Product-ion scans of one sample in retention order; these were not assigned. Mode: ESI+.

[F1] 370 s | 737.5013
strong (>30%): 737.4971
medium (5-30%): 176.1363 176.9842 183.0623 184.0744 300.8556 317.2436 324.3177 339.0440 401.1151 437.1905 500.8534 615.9687 675.9991

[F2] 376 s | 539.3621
strong (>30%): 270.1857 272.2008
medium (5-30%): 271.1888 273.2032

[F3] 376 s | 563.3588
strong (>30%): 150.0282 272.2010 273.2055 274.2051 288.1966 289.1983 294.1821
medium (5-30%): 149.0233 259.8637 288.2490 290.2023 293.1760 293.8799 295.1861

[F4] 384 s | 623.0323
strong (>30%): 393.9676 413.9661 415.9774 476.0000 477.9947 539.9995 558.0139 623.0351
medium (5-30%): 125.0955 139.0394 200.9024 274.9382 289.9435 373.9535

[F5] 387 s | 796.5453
strong (>30%): 367.1494 453.1675 796.5478
medium (5-30%): 129.0978 161.1418 184.0721 292.2122 336.1656 397.7775 416.8606 435.1417 526.0344 548.1413 632.9313

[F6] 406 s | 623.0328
strong (>30%): 477.9908 540.0081 623.0319
medium (5-30%): 146.0255 244.0200 351.9605 413.9828 455.9848 475.9919 541.9828 558.0160 559.0105 620.8372 621.4236

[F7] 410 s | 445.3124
strong (>30%): 445.3163
medium (5-30%): 102.0954 142.9433 156.9529 173.0787 209.0816 255.9752 273.0068 296.0168 301.2278 331.2054 371.1066 386.0273 399.2220

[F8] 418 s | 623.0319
strong (>30%): 327.3358 331.9561 393.9742 415.9800 477.9914 540.0041 623.0279
medium (5-30%): 123.9974 157.1522 290.9463 351.9644 413.9731 475.9943 620.3102

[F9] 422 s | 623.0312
strong (>30%): 455.9840 477.9817 540.0003 558.0122 623.0271
medium (5-30%): 220.9615 290.9365 323.2265 337.2014 433.3481 443.2401 475.9872 541.0184 620.3055

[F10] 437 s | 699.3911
strong (>30%): 315.1060 407.2768 699.3907
medium (5-30%): 139.0229 169.0481 184.0742 316.1102 333.1138 389.3137 408.2815 503.2457 504.2409 553.3352 554.3297

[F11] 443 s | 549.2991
strong (>30%): 379.1680
medium (5-30%): 104.1077 104.9923 133.0853 134.0916 142.9455 149.0169 215.1045 233.1108 260.1553 301.1486 380.1714 381.1668 439.1943

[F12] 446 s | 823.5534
strong (>30%): 527.3207
medium (5-30%): 184.0731 285.2477 381.2597 528.3207 529.3212 821.5321 822.0062
weak (<5%): 133.0853 261.2177 524.4767 526.4041 528.8034 649.3299

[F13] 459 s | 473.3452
strong (>30%): 473.3416
medium (5-30%): 164.9314 170.1182 179.0768 193.1627 202.1046 241.0390 292.0120 294.1355 301.1210 307.2261 353.3195 435.2457 471.3178

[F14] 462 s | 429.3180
strong (>30%): 429.3192
medium (5-30%): 57.9664 86.0995 109.1017 125.9888 140.0751 140.9753 168.0839 293.0831 309.2609 318.1294 324.3321 354.3180 373.1048

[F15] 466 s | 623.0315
strong (>30%): 185.1634 272.9445 287.9533 297.2440 393.9682 475.9897 477.9896 540.0059 558.0192 587.1467 619.4327 620.4373 621.4374 623.0285

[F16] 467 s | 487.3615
strong (>30%): 487.3600
medium (5-30%): 81.0677 113.1006 132.1033 140.0656 193.0135 255.1459 258.8169 329.2094 337.2089 366.1148 405.2100 431.9632 470.3558

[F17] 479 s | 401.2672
strong (>30%): 399.3079
medium (5-30%): 82.0624 145.9993 164.9851 167.0649 184.0687 197.0891 213.0760 214.1917 283.9267 313.1992 317.2012 343.2223 366.4081

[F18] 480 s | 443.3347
strong (>30%): 443.3325
medium (5-30%): 113.0754 123.1181 138.9106 152.1565 200.1736 264.0916 267.0719 293.1309 338.0347 342.1992 365.2523 375.0233 385.1769

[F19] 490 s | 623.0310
strong (>30%): 185.0768 195.0847 264.2691 282.2742 287.9432 333.2781 393.9799 455.9823 476.0040 477.9843 540.0058 540.0874 540.9876 623.0269

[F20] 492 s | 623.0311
strong (>30%): 264.2729 413.9659 455.9897 477.9873 540.0096 558.0197 621.4231 623.0317
medium (5-30%): 185.0852 230.0902 285.9569 375.2314 541.0057 557.3537

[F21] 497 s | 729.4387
strong (>30%): 184.0752 437.3265 729.4357
medium (5-30%): 134.0939 315.1055 353.2597 438.3236 531.2878 543.5012 583.3806 584.3917 589.5133 591.5394 685.4379

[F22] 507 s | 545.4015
strong (>30%): 545.4034
medium (5-30%): 137.1357 179.0929 196.0662 254.8318 274.1842 323.2984 353.3047 394.3244 403.2400 503.3122 509.3328 542.8956 543.4469

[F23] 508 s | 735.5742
strong (>30%): 184.0739 379.2795
medium (5-30%): 111.1160 164.0085 175.1301 260.1011 321.1789 349.2077 375.3083 380.2839 381.2919 591.5368 592.5385 593.5323

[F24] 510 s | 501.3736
strong (>30%): 501.3727
medium (5-30%): 60.9614 136.1179 151.0745 165.0565 166.1334 197.0777 241.0698 257.0418 457.2647 458.2769 460.2408 462.9656 483.3300

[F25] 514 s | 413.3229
strong (>30%): 413.3219
medium (5-30%): 101.0616 119.0843 124.0505 140.9822 153.0551 179.0075 225.1594 251.0536 301.0725 316.1078 328.3140 353.3118 385.9492

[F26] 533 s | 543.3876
strong (>30%): 543.3878
medium (5-30%): 81.0695 175.1088 188.1398 191.1153 254.2872 256.2640 284.3015 285.3041 298.8348 451.9709 504.5121 523.5206 540.5494

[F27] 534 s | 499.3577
strong (>30%): 499.3572
medium (5-30%): 149.0654 188.1070 189.0870 218.9655 232.8357 261.1468 267.1689 327.9862 371.2213 375.0419 381.0171 460.4921 496.2988

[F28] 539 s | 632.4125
strong (>30%): 632.4140
medium (5-30%): 132.1651 175.1274 179.1089 185.0770 199.1484 244.1353 250.2546 346.0157 351.2305 376.3603 414.0533 460.2739 576.8990

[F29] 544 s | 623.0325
strong (>30%): 264.2689 623.0288
medium (5-30%): 109.0989 133.0807 245.0771 265.1034 265.2718 279.1901 308.1501 311.2881 540.0137 604.6021 606.6108 614.9871

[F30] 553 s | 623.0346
strong (>30%): 264.2696 340.1765 452.3008 604.6014 623.0370
medium (5-30%): 191.1044 282.2809 311.0813 348.1375 391.2489 476.0161 481.2566 486.9774 521.3902

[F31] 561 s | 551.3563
strong (>30%): 264.2667 282.2811 411.3794 551.3568
medium (5-30%): 185.0839 216.0626 245.1271 250.2594 265.2713 278.2894 412.3884 439.2321 534.5179 535.5220

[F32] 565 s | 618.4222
strong (>30%): 87.0427 156.1397 192.9059 203.1374 204.1587 211.0958 233.1334 282.0873 291.2178 313.2765 507.8533 614.2777 615.5693 616.5775

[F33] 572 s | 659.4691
strong (>30%): 659.4665
medium (5-30%): 202.1416 204.1305 210.0730 221.0890 281.1036 284.8085 286.2024 321.2432 371.1341 521.4589 551.3198 574.0144 599.4069

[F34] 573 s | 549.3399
strong (>30%): 105.0007 165.0557 252.2731 264.2687 376.1873 377.2030 407.2706 549.3446
medium (5-30%): 163.9706 204.0992 222.1129 278.2859 434.2598 491.2688

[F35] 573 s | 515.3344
strong (>30%): 291.0771 347.1423 403.2017 404.2042
medium (5-30%): 85.1027 87.0503 153.1292 201.1085 215.0451 330.1289 348.1436 369.7950 405.2080 460.2722

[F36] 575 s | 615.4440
strong (>30%): 615.4440
medium (5-30%): 89.0610 131.0745 235.0465 242.2846 284.1612 290.8449 291.8051 311.2919 391.2005 437.1808 438.9198 439.2947 594.4867

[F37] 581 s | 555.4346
strong (>30%): 190.1240 208.1328 236.1290 254.1402 303.1572 334.1289 446.2505
medium (5-30%): 163.1120 180.1381 197.0791 252.1249 265.2661 498.3622 500.3687

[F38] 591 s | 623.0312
strong (>30%): 260.1594 264.2686 265.2711 393.9648 477.9903 540.0103 620.3694 623.0311
medium (5-30%): 279.1455 352.9362 455.9854 510.3065 586.5835 619.4603

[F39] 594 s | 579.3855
strong (>30%): 577.3627 579.3868
medium (5-30%): 175.1325 193.0852 211.0985 237.0895 249.2428 251.1356 273.1772 296.2906 379.1726 413.2657 503.1379 576.4017

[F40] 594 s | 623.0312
strong (>30%): 252.2735 264.2668 265.2675 288.1941 338.1550 540.0063 623.0334
medium (5-30%): 260.1585 282.2742 390.2635 398.1833 475.9998 510.3051 558.0201

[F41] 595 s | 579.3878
strong (>30%): 577.3687 579.3823
medium (5-30%): 111.1180 132.0828 152.0828 162.0517 179.1061 221.0355 242.2810 261.1792 281.1699 311.0883 314.1918 467.2592

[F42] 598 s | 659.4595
strong (>30%): 599.4423 659.4609
medium (5-30%): 223.1419 223.1812 234.1196 251.1379 307.2077 333.1467 335.2065 353.2057 358.2541 417.2714 446.2564 577.4564

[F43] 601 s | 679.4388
strong (>30%): 679.4421
medium (5-30%): 164.9312 184.0829 239.0945 257.1049 258.1008 353.2128 477.3166 502.2105 564.3547 578.5177 619.4208 677.0020 677.4113

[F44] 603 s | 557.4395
strong (>30%): 557.4385
medium (5-30%): 215.1324
weak (<5%): 89.9920 138.1409 180.1479 228.1493 265.2719 266.7049 282.8658 320.3528 329.6701 421.8436 498.5518 517.3359

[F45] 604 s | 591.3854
strong (>30%): 213.0767 214.0700 310.3121 327.3315 421.2557 479.2625 481.2768 531.3657 588.5540 591.3879
medium (5-30%): 129.0777 270.1417 312.3238 589.4333

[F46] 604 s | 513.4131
strong (>30%): 513.4114
medium (5-30%): 256.2598
weak (<5%): 194.1559 279.9614 282.2944 283.2625 299.0207 330.2045 335.2081 457.2826 471.8058 496.3837 510.5897 511.3716

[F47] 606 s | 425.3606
strong (>30%): 425.3616
medium (5-30%): 87.0483 95.0469 111.0447 183.1134 211.1795 258.1458 284.0203 284.2582 310.1633 312.2112 324.3248 362.1548 423.2163

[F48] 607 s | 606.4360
strong (>30%): 276.1610 322.1646
medium (5-30%): 176.1099 217.1018 286.1482 322.2245 322.8194 434.2918 435.2868 536.3889 603.3985 604.4135 604.5843 606.4298

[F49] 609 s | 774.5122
strong (>30%): 774.5084
medium (5-30%): 117.0897 184.0752 272.1635 288.1577 297.1318 334.1665 408.2327 449.2198 602.3735 603.3701 633.6520 714.4913 715.4990

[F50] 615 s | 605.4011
strong (>30%): 490.3166 493.2733 495.2689 602.4376 603.4394 605.3988
medium (5-30%): 163.1187 207.0679 207.0916 225.0730 227.0868 433.2630 491.3219 551.3260

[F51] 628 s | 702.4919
strong (>30%): 184.0733
medium (5-30%): 157.1264 177.1221 185.0758 233.1820 273.2075 304.9275 452.4151 559.5032 563.2868 563.5059 564.5151 605.5508 700.4673

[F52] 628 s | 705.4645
strong (>30%): 184.0743
medium (5-30%): 99.0791 157.1203 206.1446 229.1443 255.1619 261.1671 563.5064 564.5075 584.4384 701.5034 702.5067 703.5234 703.5928

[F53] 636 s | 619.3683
strong (>30%): 477.9947 540.0080 559.5209 560.5224 619.3712
medium (5-30%): 265.2460 319.2543 363.2035 399.1548 455.9877 558.0202 576.0588 602.0226 616.4918

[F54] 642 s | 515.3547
strong (>30%): 515.3535
medium (5-30%): 81.0696 105.0355 190.9013 237.1510 256.2664 266.0594 289.1794 351.2045 401.2428 408.7726 411.2695 420.7054 469.1629

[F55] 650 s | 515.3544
strong (>30%): 515.3558
medium (5-30%): 145.1046 172.8669 229.1229 242.1573 260.1712 336.7986 371.0108 403.1516 415.8100 426.7853 469.3261 512.5201 513.4073

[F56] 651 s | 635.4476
strong (>30%): 633.4294 635.4473
medium (5-30%): 99.1166 211.2053 255.2379 264.2693 283.2656 365.1340 368.4003 409.1832 421.1370 521.3061 523.3225 609.8167

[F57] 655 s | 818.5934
strong (>30%): 286.1806 287.1830 288.1946
medium (5-30%): 80.8996 184.0718 186.0544 240.2711 283.1142 289.1982 320.1530 553.4009 615.5095 816.5693 817.0251

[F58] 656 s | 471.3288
strong (>30%): 471.3255
medium (5-30%): 130.0662 215.7796 249.8768 275.7989 309.8059 341.1512 387.1721 425.9969 427.2738 428.2852 436.8639 468.5548 469.3963

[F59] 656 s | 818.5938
strong (>30%): 286.1801 288.1949 289.1992
medium (5-30%): 111.1220 148.0477 179.1085 184.0720 194.1167 287.1836 601.3973 675.6774 756.6749 814.5155 816.5592

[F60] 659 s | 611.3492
strong (>30%): 313.1827 553.3937 554.3913 609.3429
medium (5-30%): 260.1618 263.2005 282.2822 312.2604 314.1787 315.1968 424.2024 502.3179 555.3950 609.4440

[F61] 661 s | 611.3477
strong (>30%): 313.1801 553.3848 609.3339
medium (5-30%): 123.1180 186.1249 217.1106 241.2242 256.2871 287.1949 312.3201 314.1826 531.4053 553.6096 554.3897

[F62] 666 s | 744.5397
strong (>30%): 742.5198 744.5381
medium (5-30%): 71.0377 252.0976 309.1535 442.3456 515.3306 581.9280 602.5059 615.4922 616.4973 631.4129 632.4092 741.5627

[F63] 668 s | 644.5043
strong (>30%): 139.0746 213.0779 264.2667 423.1978
medium (5-30%): 114.8920 146.9883 167.0700 169.0801 195.0645 216.1248 282.2834 391.2694 535.3203 536.3259

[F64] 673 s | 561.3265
strong (>30%): 515.3191 559.3801 559.5124 561.3310
medium (5-30%): 134.9031 172.0708 236.1356 282.2799 299.2956 306.2826 310.3070 324.3534 516.3182 517.3266

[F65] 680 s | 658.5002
strong (>30%): 656.4857 658.5012
medium (5-30%): 225.0754 432.2373 434.2547 544.3558 545.3650 546.3765 547.3806
weak (<5%): 145.0973 179.0723 299.1234 548.3908 601.4479

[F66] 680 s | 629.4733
strong (>30%): 629.4773
medium (5-30%): 140.0631 158.0480 264.2720 274.2167 298.2714 317.2138 459.1877 462.1486 543.5063 559.5134 574.4703 614.5775 626.6294

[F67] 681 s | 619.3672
strong (>30%): 264.2709 616.5723 619.3607
medium (5-30%): 93.0689 95.0836 123.0826 232.9540 250.2573 280.2638 299.2059 319.2610 559.0103 573.3593 617.5037

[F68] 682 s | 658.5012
strong (>30%): 658.4993
medium (5-30%): 435.2527 546.3738 547.3799 655.4893 656.4895
weak (<5%): 127.9531 207.0762 219.9698 225.0825 243.1607 434.2597 533.2627 547.4177

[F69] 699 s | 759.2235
strong (>30%): 184.0730
medium (5-30%): 185.0792 221.0829 239.0960 283.0562 285.0135 299.0685 300.0582 341.0163 355.0685 359.0243 416.0431 429.0861 430.0909

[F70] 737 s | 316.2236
strong (>30%): 146.0632 175.0636 188.0712 314.2125
medium (5-30%): 133.0508 162.0566 183.0649 186.0575 187.0616 189.0769 200.1086 249.1956 270.1731 316.2279

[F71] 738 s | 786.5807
strong (>30%): 786.5778
medium (5-30%): 167.9342 184.0746 186.1194 189.0898 228.9665 269.1710 284.2379 319.2256 505.3741 649.2990 667.5184 668.5370 784.5656

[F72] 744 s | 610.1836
strong (>30%): 355.0687
medium (5-30%): 147.0705 239.0952 281.0530 282.2878 283.2672 285.0081 287.0045 299.0585 299.3062 308.3388 356.0721 400.9930 415.0385

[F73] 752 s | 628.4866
strong (>30%): 560.4992 561.5010
medium (5-30%): 117.0884 124.0948 204.0960 218.9244 365.1340 546.0119 560.3226 560.5815 561.3018 561.6126 562.4937 625.6524

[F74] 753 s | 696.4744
strong (>30%): 560.5013 561.5082
medium (5-30%): 117.9698 143.0716 200.1198 203.1372 367.3976 370.1307 389.9075 457.2730 560.5925 562.5054 599.5176 678.5800

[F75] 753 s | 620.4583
strong (>30%): 560.5020 561.5026
medium (5-30%): 80.9478 121.1015 143.1073 164.9236 299.0719 339.3465 394.2450 415.9735 501.0086 617.3898 617.5760 618.5999

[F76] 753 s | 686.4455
strong (>30%): 560.4994
medium (5-30%): 103.9881 186.0164 237.2149 239.2276 241.0728 261.1661 360.9073 480.0577 503.4409 547.0203 561.5060 683.5298 683.6147

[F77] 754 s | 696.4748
strong (>30%): 311.2979 560.5007 561.5019
medium (5-30%): 82.0785 154.1687 200.1171 505.3162 531.1762 552.5063 560.6523 562.5140 563.5201 585.5630 693.5886

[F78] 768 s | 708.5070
strong (>30%): 495.2605 551.3259 552.3310 607.3882 608.3940 663.4500
medium (5-30%): 115.9659 131.0724 327.0900 496.2690 609.3908 639.4894 645.5147 664.4584

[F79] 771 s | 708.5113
strong (>30%): 495.2676 551.3293 552.3295 607.3907 608.3943 663.4528 664.4571
medium (5-30%): 184.0704 439.2011 496.2669 553.3400 591.4914 609.4051 665.4572

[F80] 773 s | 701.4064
strong (>30%): 685.4326 686.4348
medium (5-30%): 184.0716 563.4949 607.3907 633.4908 663.4494 664.4637 685.0874 687.4442 688.4445 701.3975
weak (<5%): 119.0755 689.4569

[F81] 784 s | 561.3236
strong (>30%): 559.3831 559.5110 561.3225
medium (5-30%): 107.9662 158.9767 282.2749 289.0610 346.8037 370.7969 464.7255 512.9641 515.3245 516.3167 559.6929

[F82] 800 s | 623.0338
strong (>30%): 540.0081 623.0322
medium (5-30%): 86.0938 168.0012 231.1373 246.9289 282.2893 337.8990 393.9658 477.9976 478.9712 482.0937 489.7620 545.0878

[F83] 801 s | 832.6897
strong (>30%): 184.0732
medium (5-30%): 83.9748 86.0957 95.0875 105.1161 151.1452 185.0820 186.0786 213.9208 413.3207 489.6607 571.2540 575.5079 617.5130

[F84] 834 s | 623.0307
strong (>30%): 415.9716 477.9910 540.0048 558.0122 623.0339
medium (5-30%): 269.9304 287.9484 353.9612 393.9711 413.9735 416.9458 455.9839 457.9784 475.9962

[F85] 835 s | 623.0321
strong (>30%): 477.9945 540.0073 623.0321
medium (5-30%): 289.9415 289.9773 334.9408 351.9692 411.9844 413.9745 455.9919 475.9885 499.0219 541.0107 558.0082

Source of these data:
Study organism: Homo sapiens
Instrument: maXis
Preparation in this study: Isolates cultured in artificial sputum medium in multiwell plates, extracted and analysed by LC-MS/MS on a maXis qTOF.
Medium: artificial sputum medium
Material: culture
Study: CF Strains ASM Media
